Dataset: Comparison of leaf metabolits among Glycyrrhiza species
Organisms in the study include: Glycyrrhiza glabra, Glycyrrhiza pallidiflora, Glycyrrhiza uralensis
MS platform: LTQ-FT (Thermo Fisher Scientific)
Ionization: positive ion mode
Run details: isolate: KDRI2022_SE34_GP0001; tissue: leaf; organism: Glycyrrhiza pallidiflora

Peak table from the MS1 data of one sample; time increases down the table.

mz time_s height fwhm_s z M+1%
798.486 1594 2.0e4 6 - -
408.248 1595 2.8e4 11 1 23
391.222 1595 2.4e4 11 1 21
411.163 1597 9.2e4 7 1 18
727.209 1597 2.3e4 13 1 31
411.151 1597 2.0e4 13 - -
406.207 1598 6.6e4 10 1 24
282.572 1598 5.1e4 6 - -
282.577 1598 2.8e4 11 - -
629.242 1598 2.3e4 8 - -
282.578 1599 3.7e4 10 - -
282.581 1599 2.4e4 7 - -
587.129 1599 2.0e4 9 - -
411.163 1601 6.9e4 6 1 24
855.196 1602 2.8e4 10 1 40
727.173 1604 4.2e4 12 1 29
388.124 1604 2.9e4 14 - -
581.150 1604 2.9e4 13 - -
867.198 1605 6.1e4 23 1 47
869.221 1605 2.9e4 22 - -
308.001 1607 6.9e4 10 - -
509.127 1607 2.8e4 12 - -
380.032 1608 6.2e4 20 1 27
378.025 1608 4.3e4 463 - -
843.221 1608 3.3e4 11 - -
889.197 1608 3.2e4 20 - -
379.039 1608 3.1e4 20 - -
308.001 1610 5.2e4 7 - -
867.165 1610 4.9e4 22 1 55
773.215 1610 4.1e4 9 1 43
579.150 1612 4.1e4 18 1 32
464.162 1612 2.9e4 10 - -
577.190 1612 2.6e4 8 - -
235.181 1614 1.0e5 7 1 19
469.117 1614 4.1e4 10 1 20
340.160 1616 3.5e4 12 - -
345.116 1617 5.1e4 14 - -
859.216 1617 2.3e4 12 - -
1156.281 1618 4.0e4 26 1 42
309.998 1621 5.1e4 43 - -
1155.278 1623 6.2e4 26 - -
308.001 1623 6.1e4 32 - -
581.150 1623 3.0e4 10 - -
309.999 1624 3.2e4 6 - -
492.192 1624 1.9e4 14 - -
554.317 1625 3.9e4 7 - -
235.181 1627 1.0e5 6 - -
559.273 1627 4.1e4 8 - -
271.188 1627 3.1e4 51 - -
379.039 1627 2.8e4 28 - -
716.240 1627 2.7e4 10 1 39
403.158 1627 2.2e4 4 - -
721.195 1627 1.9e4 10 - -
377.042 1628 4.1e4 28 - -
765.259 1628 2.3e4 10 - -
343.081 1630 4.2e4 6 - -
282.567 1631 4.2e4 15 - -
434.202 1631 3.7e4 10 - -
293.569 1631 3.2e4 7 - -
760.303 1631 2.4e4 11 - -
866.707 1632 7.7e4 16 - -
283.073 1632 5.2e4 8 - -
584.106 1632 2.3e4 19 - -
539.591 1632 1.9e4 19 - -
1148.780 1634 5.8e4 15 2 75
282.569 1635 6.4e4 12 2 35
1129.274 1635 5.0e4 16 1 69
529.135 1635 4.6e4 14 1 48
1129.349 1635 3.4e4 12 1 65
1430.853 1635 2.6e4 11 - -
1431.353 1635 2.0e4 12 - -
282.584 1636 6.7e4 5 2 31
427.103 1636 2.6e4 7 - -
867.709 1636 2.4e4 14 - -
547.145 1638 9.8e4 15 1 34
283.077 1638 4.8e4 15 - -
564.653 1638 3.0e4 15 - -
866.188 1638 2.6e4 16 - -
445.113 1638 2.1e4 11 - -
1129.220 1639 8.2e4 15 1 54
1148.278 1639 5.4e4 14 - -
567.151 1639 3.8e4 8 1 39
309.998 1639 3.8e4 8 - -
343.081 1639 2.1e4 11 - -
866.154 1639 2.0e4 15 2 101
584.622 1639 1.9e4 16 - -
866.204 1640 6.8e4 18 - -
1151.199 1640 3.2e4 18 1 62
293.569 1642 3.5e4 12 - -
866.689 1642 2.7e4 15 - -
349.092 1642 2.5e4 5 - -
584.608 1642 2.2e4 18 - -
1152.258 1642 2.2e4 19 - -
587.114 1643 8.8e4 22 1 28
587.129 1643 8.6e4 23 - -
293.563 1643 2.5e4 20 - -
649.109 1643 2.2e4 8 - -
533.127 1645 3.9e4 8 - -
343.081 1645 3.8e4 10 - -
1173.430 1645 2.4e4 23 1 71
308.001 1646 6.1e4 24 - -
587.149 1646 4.5e4 20 - -
463.124 1647 9.3e4 10 1 30
503.116 1649 3.6e4 10 - -
417.173 1650 8.9e4 6 - -
393.176 1650 4.9e4 11 - -
410.202 1652 7.2e4 13 1 13
415.158 1652 5.1e4 11 1 27
418.176 1653 5.0e4 6 - -
414.164 1653 4.2e4 4 2 72
497.200 1653 3.7e4 14 - -
271.188 1653 2.8e4 4 - -
235.181 1654 9.7e4 5 - -
411.199 1654 3.9e4 7 - -
492.244 1654 3.8e4 12 - -
981.323 1654 3.6e4 14 1 50
804.387 1654 3.4e4 7 - -
809.343 1654 2.0e4 9 - -
1155.278 1654 2.0e4 43 - -
412.214 1656 9.2e4 12 1 26
402.184 1656 3.7e4 7 2 39
599.276 1656 2.4e4 6 - -
1007.508 1656 2.3e4 12 2 84
651.347 1656 2.0e4 7 - -
417.161 1657 1.0e5 12 1 15
414.165 1657 6.2e4 7 2 50
611.257 1657 4.5e4 7 2 68
403.201 1657 3.8e4 7 - -
789.335 1657 3.6e4 7 1 38
1003.466 1657 3.4e4 10 1 51
403.190 1657 3.3e4 9 - -
295.103 1657 3.3e4 9 - -
405.667 1657 3.0e4 9 - -
395.181 1657 2.9e4 9 - -
405.679 1657 2.8e4 7 - -
749.287 1657 2.7e4 9 - -
789.361 1657 2.6e4 6 1 35
805.367 1657 2.6e4 7 - -
208.583 1657 2.1e4 10 - -
800.429 1659 1.0e5 9 1 39
805.384 1659 8.5e4 9 - -
411.199 1659 6.5e4 13 1 13
356.106 1659 5.0e4 6 - -
337.089 1659 3.5e4 5 - -
479.144 1659 3.5e4 13 - -
389.207 1659 3.2e4 12 1 29
206.106 1659 3.2e4 10 - -
800.386 1659 2.9e4 9 1 32
731.274 1659 2.8e4 7 - -
565.147 1659 2.7e4 11 - -
805.342 1659 2.3e4 6 - -
355.094 1660 7.0e4 12 1 15
663.298 1662 2.0e4 9 - -
617.148 1665 3.9e4 10 - -
697.198 1665 2.3e4 17 1 57
595.142 1665 2.3e4 10 - -
779.201 1667 1.0e5 12 1 30
757.181 1667 7.4e4 11 1 28
757.205 1667 5.6e4 11 1 26
377.042 1667 4.5e4 9 - -
731.240 1667 2.5e4 11 - -
779.161 1669 2.1e4 11 1 36
551.140 1670 2.7e4 7 - -
252.087 1672 4.6e4 16 1 12
434.199 1672 3.6e4 18 - -
409.183 1675 5.2e4 7 - -
633.143 1675 4.2e4 9 - -
435.205 1675 3.1e4 7 - -
385.161 1675 2.6e4 7 - -
390.116 1675 2.1e4 10 - -
579.141 1677 2.2e4 20 - -
410.187 1678 5.2e4 6 - -
535.145 1678 3.8e4 9 - -
439.145 1680 3.4e4 13 1 19
439.153 1680 3.2e4 9 - -
855.327 1680 2.7e4 10 - -
434.208 1680 2.4e4 11 - -
565.146 1681 8.7e4 8 - -
434.189 1681 6.2e4 11 1 15
649.138 1681 6.0e4 15 1 41
404.217 1681 4.8e4 10 1 22
579.127 1681 3.4e4 20 - -
379.039 1681 2.5e4 8 - -
282.572 1683 5.5e4 12 - -
627.130 1683 5.2e4 14 1 26
282.578 1683 4.3e4 14 - -
409.172 1683 4.1e4 12 1 30
1129.305 1683 2.3e4 11 - -
1151.284 1683 2.3e4 9 - -
236.184 1683 2.2e4 63 - -
587.115 1683 2.1e4 15 - -
587.129 1683 2.1e4 14 - -
565.166 1685 7.6e4 11 1 7
627.168 1685 2.9e4 12 1 19
282.576 1685 2.4e4 13 - -
566.170 1685 2.3e4 10 - -
282.581 1685 2.1e4 12 - -
409.189 1685 2.1e4 15 - -
271.188 1686 2.8e4 46 - -
379.038 1686 2.6e4 7 - -
380.032 1688 6.2e4 27 - -
308.001 1688 4.9e4 13 - -
391.233 1688 4.1e4 7 - -
408.260 1688 3.4e4 8 - -
413.215 1688 3.0e4 10 - -
775.209 1690 7.4e4 13 1 32
409.149 1690 2.7e4 8 - -
775.195 1690 2.1e4 10 - -
567.171 1692 7.3e4 14 1 17
432.135 1692 2.4e4 4 - -
589.153 1693 3.4e4 13 - -
617.148 1693 2.7e4 9 - -
612.250 1693 2.4e4 13 - -
428.121 1693 2.1e4 4 - -
595.142 1693 2.0e4 9 - -
617.206 1693 2.0e4 13 - -
449.108 1693 1.9e4 10 - -
380.032 1694 6.2e4 9 - -
493.102 1694 1.9e4 9 - -
409.150 1696 9.9e4 10 1 21
839.275 1696 5.3e4 9 1 51
834.319 1696 5.1e4 9 1 43
426.164 1696 5.0e4 11 1 28
426.171 1696 3.5e4 11 - -
428.123 1696 3.5e4 4 - -
265.078 1696 2.3e4 9 - -
431.119 1696 2.3e4 10 - -
365.157 1696 2.1e4 7 - -
431.128 1696 1.9e4 14 - -
247.097 1697 2.6e4 10 - -
311.995 1697 2.0e4 26 - -
235.177 1699 6.5e4 49 - -
379.039 1699 3.1e4 23 - -
497.127 1699 1.9e4 10 - -
825.317 1700 6.3e4 8 1 42
535.145 1700 4.2e4 11 - -
365.157 1700 2.4e4 10 - -
441.173 1700 2.0e4 8 - -
820.361 1702 7.4e4 8 1 32
641.172 1702 3.6e4 11 1 43
515.116 1702 3.6e4 10 - -
541.192 1702 2.2e4 7 - -
579.171 1702 2.1e4 10 - -
825.271 1702 1.9e4 7 - -
380.032 1703 6.2e4 5 - -
414.666 1703 4.7e4 5 - -
389.217 1703 3.0e4 10 - -
618.236 1703 2.7e4 7 - -
411.199 1703 2.1e4 10 1 39
512.234 1703 2.1e4 11 - -
825.300 1703 2.0e4 8 - -
405.667 1704 3.8e4 5 2 41
657.333 1704 3.0e4 7 - -
805.384 1704 2.4e4 8 - -
206.105 1704 2.3e4 7 - -
307.998 1704 2.1e4 34 - -
295.102 1704 2.1e4 8 - -
308.001 1706 6.5e4 34 - -
689.277 1706 6.5e4 14 1 46
395.191 1706 5.9e4 11 - -
527.234 1706 5.5e4 10 - -
377.042 1706 4.7e4 41 - -
403.200 1706 4.5e4 8 2 25
403.190 1706 4.4e4 7 2 34
1205.542 1706 4.3e4 8 1 52
1005.443 1706 4.0e4 7 2 115
405.679 1706 4.0e4 8 2 37
808.335 1706 2.9e4 4 - -
208.583 1706 2.8e4 6 - -
789.376 1706 2.8e4 8 - -
414.153 1706 2.7e4 10 2 39
405.676 1706 2.6e4 8 2 58
1200.586 1706 2.6e4 7 1 47
659.276 1706 2.4e4 7 - -
414.162 1706 2.3e4 13 - -
611.232 1706 2.2e4 8 2 58
1119.726 1706 1.9e4 18 - -
258.099 1706 1.9e4 4 - -
651.347 1707 4.1e4 10 1 39
1003.466 1707 3.7e4 11 1 51
237.586 1707 2.0e4 11 - -
235.181 1709 1.1e5 14 - -
792.387 1709 5.3e4 9 1 37
479.144 1709 3.0e4 17 - -
803.369 1709 3.0e4 7 - -
295.103 1709 2.5e4 10 - -
206.106 1709 2.4e4 9 - -
387.201 1709 2.3e4 6 - -
604.249 1709 2.3e4 6 - -
208.585 1709 2.0e4 10 - -
380.032 1710 7.0e4 7 - -
797.343 1710 6.6e4 9 1 46
381.176 1710 2.4e4 6 - -
208.583 1710 2.2e4 13 - -
363.165 1711 4.3e4 7 - -
497.163 1711 3.5e4 16 - -
492.208 1711 3.0e4 15 - -
484.276 1711 2.8e4 12 - -
607.203 1711 2.7e4 12 - -
403.146 1711 1.9e4 10 - -
295.093 1713 1.0e5 17 1 11
398.202 1713 6.4e4 10 - -
775.209 1716 6.7e4 10 1 28
451.217 1716 4.6e4 8 - -
439.158 1716 4.4e4 6 - -
473.198 1716 3.6e4 6 - -
786.283 1716 2.6e4 14 - -
791.238 1716 1.9e4 9 - -
434.202 1717 5.4e4 10 1 24
475.218 1717 3.6e4 7 1 40
598.271 1717 2.3e4 13 - -
242.129 1717 2.2e4 8 - -
451.218 1719 9.1e4 9 - -
468.244 1719 6.8e4 12 1 21
380.032 1719 6.6e4 34 1 21
492.228 1719 4.3e4 12 1 25
379.039 1719 2.9e4 12 - -
414.234 1719 2.7e4 9 - -
419.189 1719 2.0e4 8 - -
843.221 1721 9.9e4 12 1 35
473.199 1721 7.6e4 9 1 21
497.183 1721 3.0e4 12 1 22
658.235 1721 2.8e4 15 - -
843.173 1721 2.3e4 12 1 39
735.139 1723 6.8e4 11 1 31
713.143 1723 6.7e4 13 1 22
713.123 1723 6.5e4 11 1 35
843.203 1723 2.2e4 12 - -
356.578 1723 2.2e4 11 - -
865.202 1723 2.0e4 11 - -
356.569 1723 1.9e4 9 - -
846.304 1725 3.9e4 13 1 53
667.223 1725 3.4e4 9 1 41
851.259 1726 4.6e4 11 - -
497.240 1726 2.3e4 9 - -
236.184 1730 1.9e4 38 - -
389.217 1731 4.0e4 6 - -
411.199 1731 3.0e4 11 - -
616.272 1733 4.8e4 9 1 32
587.138 1734 2.9e4 10 - -
410.202 1737 2.6e4 11 - -
490.237 1737 2.3e4 14 - -
494.259 1738 2.6e4 6 - -
393.176 1740 4.6e4 8 - -
495.167 1740 4.2e4 14 1 33
490.212 1740 3.7e4 14 1 25
645.273 1740 3.4e4 8 - -
967.380 1740 2.7e4 10 1 41
459.222 1740 2.4e4 7 - -
371.168 1740 2.3e4 10 - -
640.318 1740 2.3e4 11 - -
503.079 1740 2.1e4 10 - -
473.187 1742 3.1e4 14 1 19
410.202 1744 6.0e4 10 1 14
415.158 1744 4.9e4 15 - -
503.080 1745 7.8e4 10 1 19
477.233 1745 7.8e4 12 1 22
459.223 1745 7.4e4 10 - -
481.082 1745 5.0e4 10 1 22
342.212 1745 4.4e4 9 - -
535.126 1745 4.2e4 12 - -
481.092 1745 3.6e4 10 1 23
241.107 1745 3.1e4 13 - -
494.243 1745 2.3e4 8 - -
347.159 1745 2.3e4 12 - -
308.001 1747 6.3e4 25 - -
379.039 1747 3.6e4 38 - -
417.173 1747 2.1e4 15 - -
429.137 1747 2.0e4 11 - -
499.198 1747 1.9e4 12 - -
309.998 1748 5.2e4 76 - -
810.902 1748 3.1e4 108 - -
459.126 1750 2.0e4 9 - -
719.144 1752 8.5e4 11 1 39
697.129 1752 6.9e4 11 1 51
454.171 1752 3.5e4 14 - -
698.152 1752 3.4e4 10 - -
391.233 1752 2.8e4 11 - -
719.109 1752 2.1e4 11 - -
380.032 1755 6.8e4 11 - -
810.918 1756 1.0e5 171 2 55
308.001 1756 5.3e4 8 - -
271.188 1756 3.6e4 73 - -
481.132 1756 2.1e4 9 - -
376.029 1758 5.5e4 804 - -
810.400 1758 3.4e4 74 - -
493.192 1759 2.0e4 4 - -
476.177 1761 3.0e4 13 - -
810.875 1761 2.4e4 74 1 17
586.253 1761 2.4e4 15 1 26
377.042 1762 4.5e4 30 - -
493.192 1762 3.4e4 8 - -
595.166 1762 2.8e4 42 - -
515.174 1763 3.3e4 12 - -
510.218 1763 2.7e4 12 - -
475.218 1766 9.8e4 14 1 22
413.215 1766 7.1e4 10 1 18
380.032 1766 6.6e4 11 - -
391.233 1766 6.6e4 11 1 18
408.259 1766 6.0e4 11 - -
